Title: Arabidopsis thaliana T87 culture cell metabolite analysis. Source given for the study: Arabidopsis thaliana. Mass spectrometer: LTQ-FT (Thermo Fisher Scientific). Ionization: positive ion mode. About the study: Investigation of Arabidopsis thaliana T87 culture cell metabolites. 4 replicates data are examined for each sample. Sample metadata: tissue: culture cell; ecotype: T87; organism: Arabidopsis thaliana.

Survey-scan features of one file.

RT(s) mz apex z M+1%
2006 944.743 2.1e4 - -
2007 271.189 1.7e4 - -
2007 272.191 7.7e3 - -
2008 1086.254 2.1e4 - -
2009 1086.202 1.4e4 - -
2011 207.159 7.6e3 - -
2012 1034.620 2.6e4 - -
2012 1034.669 2.4e4 - -
2013 1086.652 1.7e4 - -
2013 944.959 1.6e4 - -
2013 869.322 1.4e4 - -
2014 946.873 2.5e4 - -
2014 1086.351 1.4e4 - -
2014 223.481 7.3e3 - -
2015 989.183 1.4e4 - -
2015 1034.576 1.3e4 - -
2015 294.264 3.6e4 - -
2016 905.419 2.2e4 - -
2016 1087.202 1.3e4 - -
2016 252.217 1.2e4 - -
2017 944.873 1.5e4 - -
2017 1087.101 9.3e3 - -
2018 987.594 2.4e4 - -
2018 990.008 1.6e4 - -
2019 1034.813 1.7e4 - -
2020 272.191 6.6e3 - -
2021 1086.052 1.9e4 - -
2021 1034.478 1.8e4 - -
2022 905.335 2.8e4 - -
2022 1086.251 1.2e4 - -
2023 944.609 2.9e4 - -
2024 987.638 1.7e4 - -
2024 250.209 6.7e3 - -
2026 294.261 8.7e3 - -
2027 1086.404 2.8e4 - -
2027 987.592 2.8e4 - -
2027 987.731 2.4e4 - -
2027 1143.582 1.6e4 - -
2028 869.084 1.8e4 - -
2028 944.875 1.6e4 - -
